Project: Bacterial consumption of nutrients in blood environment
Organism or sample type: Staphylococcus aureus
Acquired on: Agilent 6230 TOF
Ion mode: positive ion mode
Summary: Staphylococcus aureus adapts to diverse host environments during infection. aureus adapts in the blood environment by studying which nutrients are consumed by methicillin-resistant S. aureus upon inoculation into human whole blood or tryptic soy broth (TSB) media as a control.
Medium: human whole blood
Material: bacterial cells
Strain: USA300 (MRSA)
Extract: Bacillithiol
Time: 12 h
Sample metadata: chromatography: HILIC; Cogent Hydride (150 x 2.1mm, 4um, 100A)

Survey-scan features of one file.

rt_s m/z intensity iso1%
98 215.071 2.6e5 8
98 198.055 2.4e5 7
98 89.062 2.3e5 -
98 129.102 2.1e5 -
98 159.044 1.9e5 -
98 147.104 1.8e5 -
98 140.012 1.6e5 -
98 415.047 1.5e5 20
98 145.023 1.3e5 -
98 133.119 1.1e5 -
98 87.056 9.2e4 -
98 217.089 9.1e4 -
98 74.060 8.4e4 -
98 116.069 7.2e4 -
98 103.094 6.6e4 -
98 203.072 6.6e4 -
98 186.055 6.5e4 -
98 255.174 6.3e4 20
98 80.974 5.1e4 -
99 195.091 2.7e5 11
99 144.983 2.7e5 5
99 121.119 1.5e5 -
99 200.073 6.5e4 -
99 173.059 5.5e4 -
100 107.106 9.3e4 -
100 83.061 8.5e4 -
100 269.104 7.4e4 20
101 383.151 2.0e5 26
102 74.096 1.5e6 -
102 75.096 1.2e5 -
103 410.053 5.4e4 -
104 169.037 2.2e5 7
104 227.085 7.8e4 -
104 234.101 7.0e4 -
104 132.101 6.9e4 -
104 466.115 5.9e4 -
105 114.091 1.4e6 8
105 172.134 3.5e5 11
105 409.188 2.3e5 25
105 353.125 2.1e5 23
105 155.119 2.0e5 -
105 109.075 1.2e5 -
105 227.177 8.3e4 -
105 337.068 5.4e4 -
107 766.537 5.9e4 47
109 410.183 5.3e4 -
111 740.522 7.9e4 51
111 153.062 5.1e4 -
112 519.333 5.1e4 44
113 121.045 8.4e5 -
114 122.090 1.4e5 -
114 234.096 7.4e4 -
114 64.012 5.1e4 -
114 109.071 5.0e4 -
115 117.085 6.7e5 -
115 101.063 2.2e5 -
115 409.182 1.9e5 -
115 383.145 1.9e5 -
115 353.119 1.6e5 23
116 157.022 7.6e5 4
116 118.082 5.8e5 -
116 76.071 5.5e5 -
116 98.979 5.2e5 -
116 101.067 2.2e5 -
116 198.046 1.5e5 6
116 215.064 1.0e5 -
116 88.071 6.3e4 -
116 84.076 5.3e4 -
117 270.090 8.8e4 -
117 537.167 5.3e4 29
119 160.107 7.5e4 -
120 135.065 8.5e4 -
120 292.092 7.5e4 13
121 199.095 5.3e4 -
123 367.228 1.5e5 -
128 269.092 4.3e5 13
128 405.130 1.8e5 20
128 537.172 7.6e4 25
128 466.117 7.0e4 23
130 139.082 7.1e4 -
131 100.075 3.7e6 -
131 158.120 6.4e5 10
131 199.147 3.9e5 12
131 141.102 3.6e5 9
133 160.132 8.6e4 -
133 146.117 5.0e4 -
134 157.027 1.1e6 4
134 98.984 7.8e5 -
134 353.125 3.2e5 21
134 198.053 1.9e5 7
134 140.011 9.0e4 -
134 172.119 7.2e4 -
134 217.088 5.7e4 -
134 145.025 5.2e4 -
135 409.188 3.2e5 24
135 204.089 1.8e5 13
135 215.071 1.5e5 6
135 159.039 1.3e5 4
135 222.100 8.8e4 -
135 297.062 7.8e4 17
139 334.086 1.0e5 15
140 137.046 6.5e6 7
140 273.089 2.4e6 15
140 178.075 8.0e5 -
140 195.090 7.5e5 11
140 197.106 1.3e5 -
140 183.090 1.2e5 10
140 210.138 1.0e5 -
140 179.084 8.6e4 -
141 266.201 1.0e5 18
141 295.070 5.5e4 -
141 397.080 5.2e4 14
142 320.095 6.4e4 -
143 175.004 5.2e4 -
147 171.044 1.2e5 -
147 112.999 1.2e5 -
147 153.067 1.1e5 -
149 222.100 3.4e5 10
149 204.090 3.4e5 11
151 251.041 2.0e5 -
151 212.106 1.2e5 13
153 89.063 7.5e4 -
154 75.044 1.1e5 -
156 278.215 5.4e4 -
157 59.055 5.0e6 -
157 117.092 2.6e6 -
157 119.099 8.2e5 -
157 102.089 3.8e5 -
157 105.089 2.8e5 -
157 88.076 2.5e5 -
157 338.346 2.4e5 -
157 84.081 2.2e5 -
157 282.283 1.2e5 -
157 133.092 8.1e4 -
157 143.119 7.9e4 -
157 129.102 7.8e4 -
157 147.104 6.4e4 -
158 121.116 7.4e4 -
159 122.092 1.5e5 -
159 162.079 1.3e5 -
160 339.349 6.0e4 -
161 153.067 1.9e5 9
162 79.021 1.1e5 -
162 199.110 9.4e4 -
162 227.179 5.8e4 -
163 284.103 1.1e5 18
167 126.022 4.0e5 4
167 251.040 2.6e5 7
167 167.051 1.7e5 7
167 184.066 1.1e5 13
167 378.197 7.3e4 25
167 376.056 6.5e4 12
167 501.070 5.8e4 15
176 120.102 2.3e5 -
176 144.049 8.0e4 -
176 537.539 5.4e4 -
181 123.056 4.3e5 -
181 399.126 6.7e4 -
181 164.085 6.6e4 -
184 60.045 1.2e7 -
184 118.086 5.2e6 -
184 101.071 1.8e6 -
184 148.099 7.9e4 -
184 132.102 5.6e4 -
185 258.221 1.6e5 -
185 185.131 1.6e5 12
185 314.290 5.9e4 23
186 106.087 1.2e5 -
186 134.082 5.1e4 -
188 148.102 7.6e4 -
192 146.028 1.4e5 -
194 206.051 1.6e5 11
200 245.046 8.8e4 -
200 303.089 5.5e4 -
202 258.221 2.5e5 16
202 185.131 1.8e5 12
202 314.288 7.6e4 22
210 133.089 5.0e4 -
213 482.279 5.5e4 33
215 484.260 5.3e4 -
216 532.400 5.4e4 -
221 384.156 1.8e5 -
221 443.340 5.2e4 -
222 383.151 2.8e5 -
230 124.086 8.2e4 -
233 318.191 4.9e4 -
234 245.097 5.2e4 -
234 267.081 5.0e4 -
237 349.059 2.8e5 13
237 399.311 5.2e4 -
239 426.362 9.5e4 -
239 847.552 5.5e4 50
243 406.137 5.1e5 17
243 422.111 2.0e5 17
244 188.203 5.8e4 15
247 171.187 1.6e5 14
248 130.160 3.9e6 9
248 194.051 6.6e4 -
251 183.164 4.9e4 -
253 371.041 7.8e4 14
258 367.243 2.6e5 26
259 148.044 8.1e5 7
259 189.072 1.8e5 11
262 782.570 1.2e5 48
266 76.076 1.6e6 -
267 121.016 8.0e4 -
267 784.584 6.5e4 -
269 77.078 7.2e4 -
270 74.097 7.0e6 -
270 105.042 2.7e6 -
270 81.031 9.1e5 -
270 163.086 3.6e5 9
270 180.102 1.7e5 -
271 122.058 2.4e6 7
271 146.070 2.5e5 -
274 115.123 3.2e5 -
275 79.990 4.0e5 -
275 453.349 5.2e4 31
276 758.571 2.3e5 47
276 475.330 1.8e5 33
277 106.045 1.5e5 -
277 780.553 7.0e4 48
278 133.103 5.0e4 -
279 173.081 1.0e5 -
279 144.983 6.4e4 -
280 75.099 3.5e5 -
281 415.047 7.0e4 -
281 471.110 6.8e4 -
284 175.056 2.3e5 9
284 192.073 8.5e4 -
284 516.248 7.4e4 42
285 134.028 7.7e5 6
285 326.151 5.9e4 -
286 268.109 3.2e6 13
286 883.274 1.5e5 62
286 781.257 1.1e5 54
286 616.179 1.0e5 41
286 309.136 7.7e4 17
286 684.167 7.0e4 43
286 662.221 5.6e4 47
286 657.206 5.1e4 45
290 419.158 6.6e4 -
295 190.016 2.8e5 7
295 174.041 2.2e5 -
295 152.060 1.7e5 8
295 215.069 9.2e4 10
295 325.094 5.6e4 -
296 64.016 1.6e6 -
296 139.074 5.5e5 8
296 537.398 1.1e5 -
298 138.035 9.4e4 -
299 97.005 2.4e5 -
300 426.362 1.6e5 29
300 102.125 1.2e5 8
300 269.129 1.1e5 17
301 285.104 6.0e4 19
301 553.374 5.7e4 39
302 400.346 1.0e5 26
302 424.349 6.8e4 30
304 306.197 9.5e4 20
304 424.107 8.0e4 19
307 265.090 7.9e4 14
308 206.104 2.4e5 -
308 760.586 1.7e5 44
308 246.127 1.1e5 -
308 786.601 8.4e4 -
309 166.088 5.1e6 10
309 134.046 2.0e6 5
309 207.116 1.1e6 14
309 205.100 7.8e5 -
309 224.131 5.1e5 14
309 175.073 4.5e5 -
309 120.081 3.0e5 -
309 192.089 2.6e5 11
309 409.189 1.3e5 25
309 243.057 9.0e4 15
309 88.039 8.5e4 -
309 74.023 8.0e4 -
309 263.143 5.1e4 -
309 116.036 4.9e4 -
312 247.148 1.8e7 19
312 188.073 3.5e5 -
312 862.314 6.2e4 60
312 136.044 5.9e4 -
313 493.286 3.5e6 32
313 182.084 1.0e6 11
313 223.111 2.3e5 -
313 60.078 2.0e5 4
313 240.127 9.9e4 16
314 186.224 6.6e4 17
315 308.096 2.6e6 14
315 615.178 4.9e5 26
315 330.077 3.5e5 14
315 191.087 2.6e5 -
315 252.112 2.5e5 -
315 637.159 2.1e5 28
315 152.057 1.2e5 -
315 133.032 7.0e4 -
316 148.062 3.2e6 6
316 173.131 1.6e6 10
316 190.146 7.4e5 -
316 86.096 5.8e5 -
316 189.089 2.3e5 -
316 346.051 1.5e5 13
316 703.576 1.3e5 42
316 130.052 1.1e5 -
316 102.056 9.6e4 -
316 84.044 9.3e4 -
316 701.561 6.8e4 47
316 230.117 6.7e4 -
316 294.159 6.6e4 -
316 338.107 4.9e4 -
317 118.086 3.9e6 6
317 159.114 9.9e5 10
317 104.070 6.2e5 -
317 72.081 5.3e5 5
317 176.131 4.4e5 10
317 378.217 3.0e5 22
317 360.208 2.1e5 -
317 145.098 1.9e5 -
317 58.065 1.1e5 -
317 162.111 1.0e5 -
317 353.226 9.5e4 28
318 227.129 3.3e6 12
318 114.066 2.4e6 6
318 245.140 2.4e6 -
318 130.160 1.9e6 10
318 263.150 1.3e6 -
318 262.133 4.4e5 -
318 90.055 4.0e5 4
318 171.150 1.6e5 -
318 131.082 1.1e5 -
318 156.139 7.0e4 -
318 260.186 6.8e4 -
318 286.205 5.8e4 23
319 218.142 9.4e5 12
319 232.158 3.1e5 14
319 289.051 1.6e5 -
319 243.220 1.4e5 16
319 291.049 7.7e4 -
319 144.983 7.6e4 -
320 249.112 1.5e6 12
320 136.049 1.2e6 6
320 154.060 6.6e5 -
320 60.056 4.2e5 -
320 177.077 4.2e5 -
320 267.122 3.6e5 -
320 152.023 3.2e5 6
320 265.085 1.4e5 -
320 285.133 1.3e5 19
320 170.035 9.4e4 -
320 243.160 6.5e4 -
320 199.126 6.1e4 -
320 212.105 6.0e4 -
321 187.158 2.0e6 11
321 178.135 9.3e5 -
321 151.126 1.7e5 -
321 317.099 1.6e5 -
321 165.140 1.0e5 -
321 214.135 6.5e4 -
321 224.178 5.4e4 -
322 74.097 1.2e7 5
322 115.123 5.0e5 9
322 150.129 3.6e5 -
322 218.081 8.8e4 -
322 183.164 5.0e4 -
324 102.128 2.7e5 -
325 122.093 9.5e5 9
327 204.127 9.1e5 -
327 195.089 6.5e4 -
331 199.993 7.5e4 -
332 566.892 5.7e4 -
333 226.955 2.5e5 -
333 146.070 1.5e5 -
333 498.905 6.9e4 10
334 163.086 2.3e5 -
336 294.943 1.1e5 -
336 362.931 1.1e5 -
343 546.358 4.9e4 -
351 180.102 1.1e5 -
352 173.074 5.9e4 8
355 173.032 1.7e5 -
355 190.048 1.7e5 -
355 158.966 1.5e5 -
355 106.045 1.4e5 -
355 430.918 8.1e4 -
358 105.105 2.7e5 -
359 104.107 2.7e6 -
359 519.329 6.6e4 -
361 132.004 2.7e5 -
361 123.062 1.5e5 -
363 546.358 6.5e4 32
367 90.055 5.1e4 -
368 149.020 1.2e5 -
369 105.043 2.5e6 -
369 81.032 1.0e6 -
369 90.977 4.0e5 -
371 122.058 2.4e6 -
371 64.016 1.9e6 -
372 139.074 5.4e5 -
